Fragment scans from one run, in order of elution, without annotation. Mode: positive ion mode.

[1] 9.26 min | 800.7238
(100.113) 37
(355.299) 22
(367.296) 24
(384.324) 262
(401.351) 250
(519.360) 13
(603.463) 14
(645.627) 16
(647.571) 15
(665.593) 1000
(666.606) 39
(683.605) 246
(684.610) 13
(701.617) 475
(702.619) 44
(729.524) 29
(729.592) 12
(747.484) 15
(747.540) 19
(747.559) 21
(747.591) 26
(754.526) 38
(755.501) 12
(765.465) 16
(765.561) 36
(782.562) 17
(800.722) 264

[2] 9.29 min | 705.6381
(83.085) 19
(97.101) 14
(100.077) 7
(107.091) 7
(121.101) 16
(135.117) 10
(149.141) 7
(275.274) 23
(284.293) 471
(293.287) 10
(310.309) 36
(357.285) 15
(384.314) 15
(385.329) 16
(386.333) 13
(386.351) 9
(387.341) 7
(396.197) 15
(402.357) 31
(403.359) 14
(404.366) 16
(667.598) 34
(667.624) 9
(669.603) 114
(687.544) 11
(687.626) 13
(688.508) 13
(705.632) 1000

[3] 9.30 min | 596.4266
(69.071) 19
(81.071) 14
(83.087) 16
(88.076) 16
(95.086) 15
(97.102) 16
(102.093) 12
(109.101) 12
(121.102) 16
(125.095) 16
(135.117) 15
(149.130) 13
(163.150) 13
(207.195) 11
(275.273) 41
(277.278) 17
(284.293) 1000
(285.296) 317
(286.299) 305
(287.302) 118
(293.287) 27
(294.283) 21
(295.288) 26
(296.293) 16
(310.310) 131
(311.313) 137
(312.314) 181
(313.320) 70

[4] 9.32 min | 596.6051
(69.071) 17
(83.086) 19
(88.077) 17
(89.081) 18
(95.085) 18
(97.065) 16
(97.099) 17
(110.103) 16
(111.117) 22
(123.117) 25
(124.116) 15
(135.115) 18
(149.024) 47
(276.273) 60
(277.279) 30
(278.285) 25
(284.296) 186
(285.298) 1000
(286.301) 895
(287.305) 240
(293.278) 33
(294.289) 100
(295.291) 60
(296.293) 39
(310.316) 142
(311.315) 304
(312.318) 493
(313.320) 213

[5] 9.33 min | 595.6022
(83.086) 12
(97.101) 12
(275.272) 16
(276.277) 20
(277.279) 13
(284.294) 272
(285.297) 1000
(286.300) 237
(293.282) 18
(294.288) 42
(295.291) 25
(310.310) 76
(311.313) 234
(312.317) 131

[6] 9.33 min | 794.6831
(81.074) 24
(83.084) 25
(109.101) 38
(111.113) 29
(123.115) 30
(133.064) 10
(155.107) 51
(163.148) 23
(229.144) 437
(275.272) 60
(284.295) 61
(310.307) 516
(310.325) 151
(311.314) 32
(313.274) 551
(332.294) 543
(449.407) 77
(467.365) 1000
(485.318) 60
(485.343) 40
(485.449) 80
(493.381) 141
(493.398) 121

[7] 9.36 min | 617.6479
(107.083) 29
(109.068) 19
(121.104) 31
(141.091) 22
(142.091) 22
(147.115) 34
(159.115) 12
(266.254) 15
(293.282) 48
(307.281) 147
(308.285) 147
(308.315) 49
(310.308) 214
(321.299) 33
(321.793) 33
(332.293) 373
(333.297) 1000
(333.318) 34
(334.293) 254
(334.309) 162
(462.950) 60
(505.375) 21
(528.395) 64
(582.449) 45
(582.488) 135
(599.481) 69

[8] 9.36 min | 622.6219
(69.071) 35
(81.071) 34
(83.086) 51
(95.087) 36
(97.101) 50
(98.106) 31
(109.101) 29
(111.081) 22
(111.116) 38
(112.120) 22
(121.102) 22
(123.117) 21
(135.117) 32
(136.121) 23
(149.134) 32
(275.274) 74
(276.277) 113
(277.281) 97
(278.285) 34
(293.285) 83
(294.288) 164
(295.291) 140
(296.295) 50
(310.311) 448
(311.314) 953
(312.317) 1000
(313.319) 416
(622.623) 33

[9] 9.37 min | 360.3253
(43.061) 9
(57.069) 32
(77.040) 37
(79.057) 38
(85.030) 26
(94.065) 260
(103.057) 64
(105.071) 839
(122.098) 272
(135.116) 65
(136.111) 33
(163.071) 54
(276.231) 701
(284.302) 143
(284.317) 71
(318.278) 553
(360.323) 1000

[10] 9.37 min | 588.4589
(57.072) 19
(57.078) 26
(71.051) 17
(73.032) 34
(83.048) 36
(89.062) 24
(95.089) 19
(109.101) 31
(120.083) 44
(145.124) 48
(149.023) 843
(155.107) 56
(205.086) 490
(215.189) 44
(223.101) 134
(229.145) 159
(251.183) 190
(265.245) 16
(278.242) 67
(279.159) 1000
(310.304) 53
(493.398) 521
(535.473) 69
(552.463) 47
(553.424) 71
(570.529) 119

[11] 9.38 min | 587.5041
(45.035) 70
(135.115) 61
(149.027) 512
(552.461) 985
(569.468) 625
(569.489) 1000
(587.503) 381

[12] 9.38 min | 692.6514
(83.088) 89
(97.101) 67
(109.103) 76
(111.083) 21
(121.103) 21
(123.115) 43
(125.134) 54
(127.111) 11
(135.121) 11
(149.134) 48
(151.143) 12
(167.142) 38
(203.178) 42
(209.115) 56
(275.263) 32
(275.284) 97
(293.286) 117
(310.309) 870
(329.297) 53
(329.339) 35
(365.338) 1000
(383.285) 76
(383.352) 171
(391.361) 58
(395.234) 39
(657.460) 125
(674.524) 25

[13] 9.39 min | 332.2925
(58.068) 26
(91.056) 66
(105.071) 124
(133.066) 80
(165.077) 67
(248.195) 40
(290.255) 206
(332.290) 1000

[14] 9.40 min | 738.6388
(69.071) 45
(109.100) 34
(111.076) 23
(125.133) 36
(159.121) 27
(201.144) 31
(251.183) 52
(269.190) 89
(269.225) 30
(275.275) 24
(283.242) 24
(293.227) 96
(310.311) 171
(310.335) 57
(311.239) 61
(351.296) 34
(375.308) 156
(377.322) 1000
(393.303) 29
(395.332) 658
(411.333) 110
(411.358) 55
(428.359) 30
(429.350) 71
(429.376) 164
(685.505) 71
(720.591) 63
(738.631) 122

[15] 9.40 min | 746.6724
(109.104) 13
(143.066) 15
(269.221) 21
(301.219) 30
(310.315) 34
(355.292) 61
(367.304) 45
(377.328) 50
(384.326) 459
(395.335) 64
(401.355) 322
(419.390) 114
(437.265) 27
(437.323) 18
(437.352) 99
(437.364) 45
(665.600) 1000
(665.647) 34
(666.609) 33
(683.620) 179
(683.656) 34
(693.583) 45
(693.639) 57
(701.611) 670
(701.652) 103
(711.546) 23
(728.498) 81
(738.605) 58

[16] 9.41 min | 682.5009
(86.097) 25
(100.113) 45
(133.064) 19
(147.082) 15
(163.075) 13
(227.179) 11
(245.187) 88
(310.312) 71
(331.159) 12
(358.266) 16
(364.356) 43
(365.361) 70
(373.194) 12
(381.382) 119
(382.388) 249
(393.346) 18
(421.343) 57
(439.350) 19
(493.371) 11
(552.440) 31
(645.622) 19
(645.648) 11
(646.631) 1000
(664.565) 13
(664.639) 268
(665.522) 145

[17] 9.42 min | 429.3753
(57.073) 32
(67.058) 176
(69.073) 107
(81.069) 116
(95.086) 125
(97.065) 42
(97.103) 127
(105.069) 88
(115.075) 138
(129.073) 146
(159.120) 81
(275.278) 213
(376.375) 166
(411.333) 174
(411.353) 1000

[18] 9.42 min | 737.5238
(93.069) 10
(95.083) 31
(310.314) 56
(381.396) 21
(409.338) 85
(427.313) 65
(427.336) 109
(427.360) 315
(428.357) 1000
(663.472) 81
(719.479) 113
(737.520) 499

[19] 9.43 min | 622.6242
(81.070) 23
(83.086) 46
(84.089) 27
(95.085) 29
(97.102) 71
(98.105) 23
(111.117) 31
(112.118) 23
(121.100) 27
(123.116) 25
(135.116) 32
(142.121) 26
(149.132) 32
(150.133) 29
(151.140) 25
(212.199) 28
(275.273) 64
(276.277) 99
(277.277) 73
(293.282) 94
(294.285) 204
(295.289) 150
(296.289) 43
(310.310) 354
(311.313) 728
(312.318) 1000
(313.322) 568
(586.467) 28

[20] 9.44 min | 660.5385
(71.088) 46
(89.059) 65
(109.101) 71
(155.106) 51
(163.075) 52
(183.106) 55
(203.182) 58
(227.147) 82
(229.141) 114
(247.200) 43
(269.176) 45
(313.274) 842
(314.283) 73
(351.238) 102
(351.322) 51
(369.261) 144
(467.368) 1000
(467.406) 148
(507.362) 62
(507.402) 690
(589.468) 132
(589.488) 66
(589.512) 66
(607.468) 152
(607.481) 152
(607.515) 202
(625.506) 376
(660.547) 299

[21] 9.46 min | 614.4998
(79.055) 24
(80.053) 96
(81.069) 96
(81.075) 72
(105.073) 82
(109.102) 126
(133.065) 62
(133.099) 124
(135.120) 93
(137.092) 94
(137.135) 94
(192.184) 223
(249.184) 127
(256.263) 172
(283.278) 45
(310.308) 94
(313.264) 95
(313.287) 166
(323.224) 193
(365.273) 205
(425.307) 55
(561.445) 508
(561.498) 191
(579.402) 129
(579.458) 1000
(579.493) 194
(579.515) 65
(596.415) 294

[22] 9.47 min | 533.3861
(71.088) 42
(80.052) 13
(89.040) 19
(145.029) 253
(149.058) 37
(177.056) 1000
(497.424) 67
(498.418) 45
(533.380) 729

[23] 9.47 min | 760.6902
(272.191) 31
(355.297) 70
(367.299) 59
(381.363) 109
(384.320) 434
(401.354) 536
(433.361) 39
(433.405) 167
(451.334) 26
(451.360) 39
(451.412) 184
(509.373) 56
(562.488) 73
(598.496) 91
(645.624) 47
(665.550) 32
(665.574) 368
(665.599) 1000
(683.609) 307
(693.601) 49
(693.633) 49
(701.605) 570
(701.691) 65
(707.526) 90
(725.565) 116
(726.571) 33
(726.618) 241
(760.686) 204

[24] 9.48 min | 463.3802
(83.053) 72
(93.072) 51
(95.084) 129
(107.091) 55
(111.120) 111
(127.113) 89
(149.099) 48
(175.145) 35
(179.034) 71
(213.125) 231
(228.145) 80
(242.228) 41
(399.345) 53
(417.378) 81
(427.357) 55
(427.401) 55
(428.349) 109
(445.365) 1000
(446.317) 56
(446.360) 502

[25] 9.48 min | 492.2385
(91.056) 78
(102.126) 50
(105.071) 208
(107.048) 275
(121.064) 101
(133.064) 355
(145.065) 284
(147.081) 104
(159.079) 195
(163.076) 601
(171.075) 43
(177.092) 70
(189.094) 266
(195.076) 74
(207.095) 71
(237.091) 41
(239.110) 61
(249.093) 62
(265.105) 43
(293.112) 45
(295.135) 125
(307.128) 75
(325.147) 220
(427.189) 54
(429.340) 55
(457.184) 42
(457.363) 42
(492.233) 1000

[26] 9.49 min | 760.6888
(131.087) 17
(257.186) 15
(281.250) 16
(286.215) 16
(293.233) 16
(310.314) 13
(341.312) 18
(355.294) 59
(355.309) 32
(367.305) 28
(384.326) 399
(401.354) 419
(402.393) 22
(412.360) 59
(423.355) 15
(429.377) 40
(433.387) 15
(433.408) 15
(451.308) 41
(665.596) 1000
(683.600) 94
(683.625) 38
(693.624) 89
(701.623) 475
(711.613) 13
(742.547) 20
(742.591) 46
(743.476) 13

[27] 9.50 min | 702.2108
(73.048) 12
(105.070) 19
(117.071) 12
(131.087) 18
(223.065) 29
(267.000) 39
(281.052) 50
(297.084) 13
(341.019) 60
(355.069) 113
(355.298) 33
(356.305) 34
(367.296) 11
(368.305) 15
(371.102) 78
(384.328) 140
(385.330) 254
(386.344) 14
(401.353) 138
(402.357) 219
(429.089) 66
(445.120) 52
(665.595) 115
(666.601) 1000
(667.617) 34
(683.619) 13
(684.613) 180
(685.628) 11

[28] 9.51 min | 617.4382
(81.071) 10
(83.088) 8
(95.089) 8
(107.087) 9
(109.097) 6
(117.036) 9
(121.100) 9
(123.117) 6
(135.114) 6
(145.029) 62
(177.054) 574
(194.114) 31
(195.070) 39
(245.193) 9
(297.118) 10
(314.278) 20
(369.233) 11
(461.342) 12
(564.461) 30
(581.456) 7
(582.431) 20
(599.546) 14
(617.438) 1000

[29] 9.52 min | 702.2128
(105.071) 26
(117.070) 16
(131.086) 23
(223.065) 15
(266.999) 16
(281.051) 21
(341.018) 40
(355.071) 73
(355.299) 34
(356.304) 28
(367.304) 12
(368.303) 17
(371.105) 46
(384.327) 217
(385.329) 349
(386.344) 26
(401.352) 122
(402.356) 300
(429.087) 37
(445.120) 34
(665.595) 56
(666.597) 1000
(667.611) 53
(683.611) 21
(684.606) 200

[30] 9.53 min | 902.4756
(120.082) 94
(130.070) 21
(157.075) 15
(189.100) 97
(315.116) 33
(331.194) 45
(381.380) 126
(392.383) 122
(409.416) 124
(443.298) 52
(460.326) 367
(475.346) 40
(515.247) 42
(515.270) 140
(540.250) 1000
(540.300) 14
(572.272) 37
(673.675) 159
(687.303) 161
(687.331) 193
(709.586) 49
(719.331) 140
(870.418) 109
(870.442) 45
(870.498) 109
(884.438) 18
(884.465) 91
(902.473) 652

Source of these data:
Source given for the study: unidentified soil organisms
Mass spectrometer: TripleTOF 5600
Sample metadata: material: soil; method: positive mode, TripleTOF 5600
Study: Nitrogen deposition soil samples
Tags: untargeted soil metabolomics
